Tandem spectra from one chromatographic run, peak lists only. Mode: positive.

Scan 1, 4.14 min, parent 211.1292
over 20% at m/z 107.081	115.052	125.095	125.981	135.111	164.131	175.145	181.091	209.112	211.131.

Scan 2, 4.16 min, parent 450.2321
over 20% at m/z 110.071	155.073	433.207	434.206	447.244.
up to 20% at m/z 101.059	187.091	226.081	261.165	337.205.

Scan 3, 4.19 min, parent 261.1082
over 20% at m/z 187.143	201.143	210.066	242.124	242.214	254.134	259.259	261.108.
up to 20% at m/z 149.055	221.849.

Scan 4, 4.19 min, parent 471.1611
over 20% at m/z 132.053	422.245	471.164.
up to 20% at m/z 97.082	98.080	122.071	197.115	283.169	335.137	459.564.

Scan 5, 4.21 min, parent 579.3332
over 20% at m/z 155.073	193.054	301.151	389.217	449.694	519.200	533.120	565.200	567.061	579.331.

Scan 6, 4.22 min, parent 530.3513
over 20% at m/z 103.075	280.147	285.197	292.915	305.682	389.053	484.789	526.482	527.273	530.356.

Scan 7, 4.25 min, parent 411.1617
over 20% at m/z 104.056	301.161	411.166.
up to 20% at m/z 108.086	204.032	219.065	229.153	261.104	409.077	409.230.

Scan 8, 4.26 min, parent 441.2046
over 20% at m/z 441.209.
up to 20% at m/z 214.077	236.077	261.118	416.688	427.203	429.658	431.905	434.216	439.266.

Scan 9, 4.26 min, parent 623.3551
over 20% at m/z 215.016	290.338	408.731	541.677	558.336	590.347	609.073	617.847	621.181	623.355.

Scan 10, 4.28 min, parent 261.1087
over 20% at m/z 261.109.
up to 20% at m/z 133.095	139.073	162.072	177.817	197.111	207.240	214.112	224.164	225.148.

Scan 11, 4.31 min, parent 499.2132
over 20% at m/z 123.040	129.064	262.118	316.153	330.065	401.145	410.152	434.892	496.563	499.216.

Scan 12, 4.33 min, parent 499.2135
over 20% at m/z 499.213.
up to 20% at m/z 139.055	190.123	326.190	414.935	437.845	445.285	480.185	496.258	497.262.

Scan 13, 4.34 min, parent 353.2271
over 20% at m/z 353.229.
up to 20% at m/z 97.099	181.051	204.260	293.222	304.069	327.122	334.994	351.173	351.216.

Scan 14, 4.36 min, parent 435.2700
over 20% at m/z 145.020	352.360	433.211	435.269.
up to 20% at m/z 156.073	227.112	289.173	293.201	349.171	419.252.

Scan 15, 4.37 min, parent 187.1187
over 20% at m/z 127.094	163.110	187.118.
up to 20% at m/z 119.061	143.080	143.955	145.101	185.074.

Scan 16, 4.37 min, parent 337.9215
over 20% at m/z 115.035	131.075	132.084	171.098	267.100	277.893	300.187	336.193	336.258	337.922.

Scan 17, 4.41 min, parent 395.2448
over 20% at m/z 123.078	175.038	267.130	310.246	337.912	339.922	342.050	376.942	378.319	393.226.

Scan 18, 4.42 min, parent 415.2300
over 20% at m/z 381.221	397.224	415.232.
up to 20% at m/z 209.072	213.111	283.163	355.276	365.169	370.846	412.688.

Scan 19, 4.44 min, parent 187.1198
over 20% at m/z 125.098	187.120.
up to 20% at m/z 92.992	116.969	127.091	143.996	149.121	163.011	163.115	185.112.

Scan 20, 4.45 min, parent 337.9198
over 20% at m/z 175.134	228.994	236.092	239.130	240.131	245.069	299.364	319.183	335.152	336.194.

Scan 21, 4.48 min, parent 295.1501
over 20% at m/z 227.067	239.123	251.965	293.126	295.146.
up to 20% at m/z 207.154	237.210	265.075	265.253	293.157.

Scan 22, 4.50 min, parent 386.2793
over 20% at m/z 103.050	109.080	165.083	168.063	231.927	269.174	318.215	322.030	376.051	386.277.

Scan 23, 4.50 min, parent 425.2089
over 20% at m/z 111.046	161.002	186.020	288.922	366.216	368.134	407.191	423.191	423.245	425.211.

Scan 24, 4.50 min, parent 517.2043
over 20% at m/z 107.085	123.082	155.983	287.146	331.155	403.217	429.122	485.204	490.158	497.284.

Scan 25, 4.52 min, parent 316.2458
over 20% at m/z 144.103	149.060	192.167	200.948	256.220	267.967	278.248	294.187	310.141	316.243.

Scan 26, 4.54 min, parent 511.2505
over 20% at m/z 172.084	207.134	234.121	407.207	450.339	478.455	503.721	509.281	509.742	511.247.

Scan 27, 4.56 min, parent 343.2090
over 20% at m/z 107.089	154.132	189.163	195.056	266.246	277.101	295.181	320.062	341.262	343.210.

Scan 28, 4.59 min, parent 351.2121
over 20% at m/z 349.200	351.217.
up to 20% at m/z 121.101	125.091	137.016	190.158	239.094	304.993	333.121	349.161.

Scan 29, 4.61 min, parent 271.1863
over 20% at m/z 177.043	209.155	225.110	237.192	246.173	255.158	269.190	271.186.
up to 20% at m/z 128.060	209.121.

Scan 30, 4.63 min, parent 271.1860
over 20% at m/z 271.186.
up to 20% at m/z 111.112	141.098	155.887	209.119	211.204	227.134	229.048	242.084	247.225.

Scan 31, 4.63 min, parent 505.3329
over 20% at m/z 413.198	453.246	469.908	489.255	503.301	503.307	505.334.
up to 20% at m/z 271.140	333.121	363.230.

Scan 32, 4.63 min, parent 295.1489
over 20% at m/z 122.058	125.091	177.059	185.147	254.960	257.269	278.189	278.250	280.191	293.171.

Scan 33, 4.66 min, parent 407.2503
over 20% at m/z 101.065	110.065	121.040	235.161	307.197	320.863	361.180	369.293	379.215	407.248.

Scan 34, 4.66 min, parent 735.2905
over 20% at m/z 155.085	167.020	215.080	271.215	328.946	457.277	593.791	645.357	656.248	673.341.

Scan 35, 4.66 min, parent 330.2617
over 20% at m/z 83.971	95.012	107.085	111.082	122.031	134.064	157.122	200.951	312.231	328.286.

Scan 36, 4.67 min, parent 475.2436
over 20% at m/z 135.010	135.084	166.077	302.170	305.094	323.188	417.196	456.293	472.245	475.250.

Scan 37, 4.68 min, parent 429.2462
over 20% at m/z 165.050	165.084	193.137	193.159	245.100	271.146	327.147	383.213	389.190	427.199.

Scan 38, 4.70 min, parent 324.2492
over 20% at m/z 153.091	159.089	189.094	192.101	229.057	250.042	253.164	286.287	322.190	324.247.

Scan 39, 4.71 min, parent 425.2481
over 20% at m/z 128.058	134.999	153.015	187.078	332.217	366.232	423.199	423.231	423.274	425.249.

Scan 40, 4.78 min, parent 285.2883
over 20% at m/z 285.290.
up to 20% at m/z 141.956	150.143	200.128	202.126	228.106	230.167	237.069	240.232	241.234.

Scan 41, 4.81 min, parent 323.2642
over 20% at m/z 132.057	145.097	153.094	203.104	221.186	237.885	262.215	263.217	288.200	321.201.

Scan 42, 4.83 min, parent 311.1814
over 20% at m/z 311.185.
up to 20% at m/z 191.151	200.072	221.073	221.906	226.267	254.938	275.199	277.200	281.866.

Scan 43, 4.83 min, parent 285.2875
over 20% at m/z 240.234	285.288.
up to 20% at m/z 122.106	134.121	164.147	171.135	225.153	243.787	260.089	273.120.

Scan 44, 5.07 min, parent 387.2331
over 20% at m/z 387.235.
up to 20% at m/z 127.970	155.102	197.087	209.158	228.124	278.278	287.227	312.234	379.036.

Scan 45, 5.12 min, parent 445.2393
over 20% at m/z 445.237.
up to 20% at m/z 171.136	173.166	226.944	237.151	247.211	312.191	360.862	382.905	440.067.

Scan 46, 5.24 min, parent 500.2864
over 20% at m/z 171.137	199.101	273.165	274.133	305.172	315.174	315.676	467.259	468.236	497.755.

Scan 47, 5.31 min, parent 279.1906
over 20% at m/z 78.989	155.107	163.146	174.973	187.810	194.122	261.146	277.094	277.177	279.191.

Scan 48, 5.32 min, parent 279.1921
over 20% at m/z 122.058	161.961	163.108	188.977	205.157	230.895	232.106	263.234	268.205	279.195.

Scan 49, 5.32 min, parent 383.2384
over 20% at m/z 381.263	383.243.
up to 20% at m/z 265.179	283.167	345.250	360.257	362.183	380.297	381.225	381.308.

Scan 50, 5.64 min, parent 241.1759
over 20% at m/z 109.103	125.136	137.132	175.147	189.194	207.169	239.093	241.178.
up to 20% at m/z 97.062	197.082.

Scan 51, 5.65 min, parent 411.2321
over 20% at m/z 119.083	153.000	165.094	189.049	211.092	309.105	344.212	393.273	397.249	411.233.

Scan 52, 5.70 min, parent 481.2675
over 20% at m/z 200.181	202.183	274.134	323.156	429.279	453.767	454.225	463.331	479.274	481.269.

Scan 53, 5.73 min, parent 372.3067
over 20% at m/z 313.241	372.308.
up to 20% at m/z 145.104	207.148	250.146	253.016	268.258	295.130	315.991	349.702.

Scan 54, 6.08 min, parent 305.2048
over 20% at m/z 305.208.
up to 20% at m/z 165.074	209.156	229.784	257.167	263.186	278.989	303.102	303.164	303.191.

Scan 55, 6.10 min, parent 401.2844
over 20% at m/z 401.287.
up to 20% at m/z 130.978	171.145	215.180	296.300	296.335	336.220	358.149	366.102	398.710.

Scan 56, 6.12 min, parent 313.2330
over 20% at m/z 123.075	167.148	210.005	298.304	299.918	311.216	313.235.
up to 20% at m/z 231.179	252.230	271.129.

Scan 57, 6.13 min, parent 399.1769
over 20% at m/z 399.179.
up to 20% at m/z 132.838	142.938	161.058	186.156	267.810	299.167	301.271	354.110	357.152.

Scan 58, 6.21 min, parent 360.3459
over 20% at m/z 187.132	223.167	226.950	299.157	325.321	327.240	342.338	343.336	358.160	360.345.

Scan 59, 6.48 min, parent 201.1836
over 20% at m/z 163.156	201.182.
up to 20% at m/z 103.079	104.083	105.082	107.081	119.035	125.129	136.948	188.991.

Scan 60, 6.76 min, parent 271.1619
over 20% at m/z 271.161.
up to 20% at m/z 151.147	189.166	195.116	225.181	228.205	244.199	251.192	254.251	269.131.

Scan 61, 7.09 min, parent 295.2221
over 20% at m/z 109.099	127.080	135.084	135.131	137.095	151.116	249.219	257.247	273.153	295.222.

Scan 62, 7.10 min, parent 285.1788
over 20% at m/z 219.206	285.179.
up to 20% at m/z 191.173	195.176	203.181	217.117	221.192	223.870	265.170	265.257.

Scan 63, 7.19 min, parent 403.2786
over 20% at m/z 403.282.
up to 20% at m/z 109.100	229.217	267.163	285.708	286.172	367.307	380.802	400.307	401.314.

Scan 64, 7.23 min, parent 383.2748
over 20% at m/z 366.359	383.276.
up to 20% at m/z 163.021	173.019	193.976	223.128	225.226	367.359	368.264	380.459.

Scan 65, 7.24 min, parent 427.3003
over 20% at m/z 226.948	347.256	347.321	367.192	383.209	390.309	427.301.
up to 20% at m/z 145.099	151.099	425.288.

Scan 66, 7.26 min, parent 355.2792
over 20% at m/z 355.281.
up to 20% at m/z 112.066	121.094	147.115	178.952	317.219	331.295	331.329	353.196	353.266.

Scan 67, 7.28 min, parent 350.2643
over 20% at m/z 350.265.
up to 20% at m/z 112.036	124.131	131.915	172.115	225.268	251.716	311.766	323.654	333.226.

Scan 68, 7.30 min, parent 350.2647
over 20% at m/z 350.266.
up to 20% at m/z 123.124	223.203	287.028	287.885	289.258	311.152	331.300	344.688	347.249.

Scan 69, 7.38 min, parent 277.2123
over 20% at m/z 237.219	277.213.
up to 20% at m/z 128.105	146.934	149.015	158.054	161.091	219.210	237.118	275.150.

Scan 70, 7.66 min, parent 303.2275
over 20% at m/z 303.226.
up to 20% at m/z 131.082	171.111	219.211	236.129	266.974	278.889	292.125	301.064	301.210.

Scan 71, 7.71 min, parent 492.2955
over 20% at m/z 113.056	167.926	170.874	192.150	205.122	301.292	309.281	378.792	489.299	492.297.

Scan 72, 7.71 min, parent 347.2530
over 20% at m/z 347.254.
up to 20% at m/z 117.046	120.036	150.038	191.098	255.109	271.802	283.267	301.201	345.238.

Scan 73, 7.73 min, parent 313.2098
over 20% at m/z 92.051	97.083	123.124	139.146	169.157	175.063	183.148	193.973	231.278	311.326.

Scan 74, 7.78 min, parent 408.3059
over 20% at m/z 206.197	221.224	250.236	266.233.
up to 20% at m/z 94.046	192.181	196.172	220.219	267.228	406.378.

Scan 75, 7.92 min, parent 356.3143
over 20% at m/z 356.315.
up to 20% at m/z 99.064	123.119	249.262	283.271	313.286	331.302	339.299	341.308	354.355.

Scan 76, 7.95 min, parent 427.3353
over 20% at m/z 425.287	427.339.
up to 20% at m/z 103.054	173.138	226.947	257.183	285.052	320.949	331.318	425.366.

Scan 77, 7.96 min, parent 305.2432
over 20% at m/z 305.245.
up to 20% at m/z 137.095	154.862	191.175	293.914	303.185	303.264.

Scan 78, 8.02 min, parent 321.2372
over 20% at m/z 300.005	321.235.
up to 20% at m/z 118.949	140.183	159.199	166.827	225.991	268.211	309.675	319.190.

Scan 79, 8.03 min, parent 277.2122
over 20% at m/z 187.966	275.156.

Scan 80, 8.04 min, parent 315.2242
over 20% at m/z 315.226.
up to 20% at m/z 96.090	237.249	246.920	256.092	272.264	273.265	277.221	290.281	291.285.

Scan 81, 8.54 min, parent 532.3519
over 20% at m/z 529.323	532.355.
up to 20% at m/z 210.124	221.073	236.144	430.928	507.135	521.863	528.834	529.834.

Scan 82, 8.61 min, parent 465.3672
over 20% at m/z 463.364	465.370.
up to 20% at m/z 183.836	239.241	324.847	359.412	360.322	397.217	397.253	463.194.

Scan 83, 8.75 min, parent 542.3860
over 20% at m/z 99.029	185.131	214.150	215.127	267.114	272.186	387.273	430.905	485.357	540.331.

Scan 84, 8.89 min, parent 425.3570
over 20% at m/z 425.361.
up to 20% at m/z 215.110	295.185	300.944	307.142	326.295	422.333	423.199	423.333	423.361.

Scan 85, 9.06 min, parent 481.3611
over 20% at m/z 99.904	365.280	366.292	407.292	408.295	423.322	424.326	441.326	481.364.
up to 20% at m/z 237.109.

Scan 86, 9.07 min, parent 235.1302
over 20% at m/z 187.143	235.128.
up to 20% at m/z 135.050	218.957	222.909.

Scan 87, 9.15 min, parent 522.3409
over 20% at m/z 110.960	124.071	226.944	294.943	320.872	327.226	430.925	519.443	520.447	522.340.

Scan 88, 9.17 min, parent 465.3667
over 20% at m/z 465.366.
up to 20% at m/z 226.962	305.065	327.078	331.209	399.158	405.237	460.963	463.308	463.363.

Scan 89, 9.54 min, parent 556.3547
over 20% at m/z 556.354.
up to 20% at m/z 158.961	228.217	294.962	314.186	352.896	353.097	420.884	511.960	531.696.

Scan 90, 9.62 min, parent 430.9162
over 20% at m/z 226.952	429.335.
up to 20% at m/z 158.963	205.223	226.849	227.957	294.942	362.932	363.954	429.379.

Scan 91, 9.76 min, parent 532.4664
over 20% at m/z 226.949	532.469.
up to 20% at m/z 255.236	307.123	365.268	378.319	440.418	444.839	496.306	529.870.

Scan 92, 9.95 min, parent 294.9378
over 20% at m/z 158.965	226.952.
up to 20% at m/z 90.024	90.974	90.989	141.069	159.966	180.022	228.955	293.212.

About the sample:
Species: Homo sapiens
MS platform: maXis
Preparation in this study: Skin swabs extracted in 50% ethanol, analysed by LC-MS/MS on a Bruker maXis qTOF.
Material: facial skin swab
Time: day 2
Study: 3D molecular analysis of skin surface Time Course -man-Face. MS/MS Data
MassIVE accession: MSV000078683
